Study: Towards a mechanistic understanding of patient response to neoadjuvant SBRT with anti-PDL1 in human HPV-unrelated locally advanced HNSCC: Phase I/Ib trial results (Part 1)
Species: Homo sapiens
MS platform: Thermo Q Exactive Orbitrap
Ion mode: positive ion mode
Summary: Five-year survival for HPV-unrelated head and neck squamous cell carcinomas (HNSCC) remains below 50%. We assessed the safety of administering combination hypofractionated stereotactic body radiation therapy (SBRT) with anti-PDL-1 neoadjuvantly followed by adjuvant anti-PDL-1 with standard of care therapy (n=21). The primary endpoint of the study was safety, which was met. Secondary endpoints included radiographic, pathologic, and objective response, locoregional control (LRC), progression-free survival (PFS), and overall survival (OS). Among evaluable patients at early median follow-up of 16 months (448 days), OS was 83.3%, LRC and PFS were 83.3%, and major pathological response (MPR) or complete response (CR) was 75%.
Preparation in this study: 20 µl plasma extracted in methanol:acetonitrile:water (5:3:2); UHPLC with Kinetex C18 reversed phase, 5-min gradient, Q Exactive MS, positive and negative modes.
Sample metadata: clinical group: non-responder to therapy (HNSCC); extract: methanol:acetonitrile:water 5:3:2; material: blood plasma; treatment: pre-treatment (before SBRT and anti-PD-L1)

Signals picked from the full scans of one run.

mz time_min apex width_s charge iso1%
432.237 2.11 1.7e5 2 1 21
295.190 2.11 3.3e4 2 - -
453.167 2.11 2.4e4 4 - -
281.138 2.11 2.0e4 5 - -
299.149 2.11 8.1e3 5 - -
304.299 2.12 7.4e4 2 1 24
372.310 2.12 3.7e4 3 1 24
836.462 2.12 1.6e4 2 - -
332.261 2.12 8.8e3 3 - -
742.535 2.12 5.9e3 5 - -
145.985 2.12 5.5e3 2 - -
286.143 2.13 1.4e5 3 1 22
225.196 2.13 5.0e4 7 1 12
806.452 2.13 3.5e4 3 1 45
172.169 2.13 3.3e4 3 - -
683.360 2.13 3.3e4 3 1 40
706.436 2.13 1.8e4 2 - -
789.425 2.13 1.8e4 2 - -
661.378 2.13 1.4e4 2 - -
195.138 2.13 9.6e3 3 - -
342.336 2.13 7.4e3 4 - -
211.133 2.13 6.9e3 2 - -
213.196 2.13 6.3e3 2 - -
520.508 2.13 6.0e3 3 - -
834.483 2.13 5.2e3 2 - -
811.408 2.13 2.2e4 3 1 36
201.185 2.13 7.8e3 3 - -
119.086 2.14 3.2e4 4 - -
112.076 2.14 2.2e4 2 - -
135.081 2.14 1.2e4 2 - -
258.279 2.14 1.2e4 5 - -
179.106 2.14 6.9e3 2 - -
81.071 2.14 6.4e3 2 - -
610.183 2.14 4.6e3 3 - -
212.201 2.15 1.5e5 2 1 17
437.193 2.15 4.6e4 5 1 23
184.170 2.15 1.8e4 3 - -
585.270 2.15 1.7e4 2 - -
358.277 2.15 9.5e3 3 - -
153.127 2.15 8.0e3 4 - -
256.300 2.16 1.8e5 2 1 16
398.326 2.16 2.5e4 2 - -
798.537 2.16 9.1e3 6 - -
241.104 2.16 5.9e3 9 - -
418.243 2.17 2.8e4 3 - -
864.493 2.17 2.3e4 2 - -
869.449 2.17 1.8e4 3 - -
401.216 2.17 1.4e4 3 - -
448.342 2.17 1.1e4 2 - -
423.198 2.17 1.1e4 3 - -
183.080 2.17 8.0e3 3 - -
170.096 2.17 9.1e3 7 - -
296.294 2.17 8.9e3 12 - -
302.232 2.18 1.2e4 3 - -
285.206 2.18 7.2e3 3 - -
424.341 2.19 1.1e5 2 1 26
298.346 2.19 1.4e4 2 - -
312.159 2.19 1.2e4 2 - -
307.188 2.19 8.0e3 3 - -
427.378 2.20 5.2e4 5 1 29
444.404 2.20 3.1e4 5 1 29
195.101 2.20 2.0e4 2 - -
449.359 2.20 2.0e4 6 - -
279.206 2.20 2.0e4 2 - -
472.436 2.20 1.3e4 6 - -
111.117 2.20 9.5e3 2 - -
149.060 2.20 5.8e3 3 - -
228.232 2.20 4.2e3 3 - -
122.925 2.21 1.5e4 3 - -
112.896 2.21 7.9e3 4 - -
87.045 2.21 6.4e3 4 - -
281.165 2.21 3.4e4 5 1 18
357.278 2.21 1.4e4 2 - -
299.079 2.21 4.5e3 3 - -
897.481 2.22 9.8e3 3 - -
892.525 2.22 9.1e3 4 - -
140.058 2.23 6.2e3 4 - -
604.332 2.24 6.1e4 3 1 37
609.287 2.24 4.3e4 2 1 38
450.361 2.24 9.7e3 6 - -
247.096 2.24 7.4e3 13 - -
352.357 2.25 8.1e4 6 1 25
106.050 2.25 1.3e4 4 - -
632.364 2.25 8.7e3 2 - -
186.185 2.25 7.6e3 6 - -
115.076 2.25 6.4e3 3 - -
158.081 2.25 4.8e3 3 - -
429.248 2.25 2.8e5 2 1 18
474.306 2.25 1.5e5 2 1 28
467.204 2.25 5.3e4 2 - -
132.066 2.25 5.5e3 5 - -
272.222 2.26 1.3e4 1 - -
167.056 2.26 8.0e3 11 - -
121.975 2.26 6.6e3 3 - -
102.044 2.26 5.3e3 2 - -
83.486 2.27 2.4e4 3 - -
669.175 2.27 7.9e3 4 - -
226.216 2.27 6.1e3 3 - -
111.044 2.27 6.1e3 7 - -
219.123 2.27 5.9e3 4 - -
267.172 2.28 5.5e4 3 - -
332.331 2.28 4.0e4 4 - -
98.985 2.28 7.9e3 4 - -
119.082 2.28 8.1e3 6 - -
100.113 2.28 7.8e3 10 - -
85.029 2.28 6.6e3 8 - -
132.085 2.28 4.7e3 5 - -
400.342 2.29 1.4e5 3 1 23
235.169 2.29 1.5e4 3 - -
232.985 2.29 1.2e4 13 - -
131.053 2.29 7.0e3 5 - -
310.310 2.29 6.6e3 5 - -
131.045 2.29 6.5e3 4 - -
123.056 2.30 9.7e4 8 - -
118.065 2.30 8.5e3 5 - -
390.112 2.30 6.0e3 2 - -
168.065 2.30 5.6e3 5 - -
121.064 2.30 9.4e4 7 - -
200.201 2.30 1.3e4 12 - -
281.051 2.30 9.0e3 6 - -
120.081 2.30 6.6e3 3 - -
315.093 2.30 6.2e3 7 - -
632.364 2.31 2.3e5 2 1 35
637.319 2.31 2.2e5 2 1 33
660.395 2.31 5.4e4 2 1 28
653.293 2.31 3.4e4 2 - -
615.337 2.31 2.5e4 2 - -
356.070 2.31 7.6e3 3 - -
274.012 2.31 7.2e3 3 - -
253.227 2.32 2.7e4 5 - -
264.090 2.32 1.5e4 19 - -
221.084 2.32 1.4e4 4 - -
239.095 2.32 1.4e4 3 - -
399.250 2.32 1.6e4 2 - -
298.082 2.32 1.6e4 17 - -
219.174 2.32 1.5e4 3 - -
104.107 2.33 3.3e5 5 - -
426.357 2.33 2.0e5 2 1 27
82.639 2.33 2.2e4 4 - -
83.486 2.33 2.1e4 4 - -
272.258 2.33 1.7e4 7 - -
366.373 2.33 1.2e4 8 - -
112.040 2.33 9.4e3 10 - -
829.553 2.33 7.8e3 6 - -
236.998 2.33 6.6e3 3 - -
174.128 2.33 6.2e3 2 - -
326.378 2.34 2.0e4 4 - -
86.072 2.34 6.8e3 4 - -
279.159 2.35 5.1e4 4 1 25
190.050 2.35 1.0e4 5 - -
146.081 2.35 9.4e3 10 - -
207.033 2.35 8.6e3 5 - -
73.077 2.35 6.9e3 8 - -
115.076 2.35 6.8e3 5 - -
149.023 2.36 5.1e4 5 - -
301.141 2.36 1.9e4 3 - -
340.357 2.36 1.1e4 7 - -
139.158 2.36 9.5e3 4 - -
141.015 2.36 9.0e3 3 - -
123.056 2.37 1.5e5 5 - -
113.060 2.37 4.6e4 6 - -
205.086 2.37 1.5e4 3 - -
196.119 2.37 1.5e4 20 - -
271.227 2.37 1.4e4 26 - -
118.065 2.37 1.2e4 3 - -
89.060 2.37 1.0e4 2 - -
612.168 2.37 9.7e3 5 - -
178.097 2.37 9.3e3 34 - -
206.058 2.37 8.5e3 4 - -
143.045 2.37 8.1e3 6 - -
180.113 2.37 7.7e3 3 - -
269.107 2.37 6.3e3 3 - -
81.018 2.37 5.7e3 3 - -
284.331 2.37 1.6e4 5 - -
322.077 2.37 1.4e4 4 - -
241.074 2.37 1.1e4 12 - -
219.107 2.37 9.3e3 14 - -
99.045 2.37 7.4e3 3 - -
186.131 2.37 6.5e3 4 - -
669.175 2.38 1.0e4 5 - -
170.081 2.38 8.6e3 23 - -
236.114 2.38 7.4e3 2 - -
248.059 2.38 7.1e3 19 - -
189.077 2.38 6.7e3 4 - -
108.081 2.39 2.0e4 5 - -
429.089 2.39 1.3e4 7 - -
465.128 2.39 1.1e4 17 - -
254.248 2.39 1.1e4 9 - -
776.605 2.39 1.0e4 4 - -
224.067 2.39 9.3e3 14 - -
595.136 2.39 8.4e3 6 - -
83.487 2.39 1.7e4 7 - -
299.062 2.39 9.1e3 2 - -
194.140 2.39 7.3e3 5 - -
156.102 2.39 6.7e3 4 - -
184.957 2.40 1.4e4 33 - -
374.098 2.40 1.1e4 23 - -
247.096 2.40 9.9e3 13 - -
166.086 2.40 9.6e3 3 - -
227.104 2.40 8.4e3 5 - -
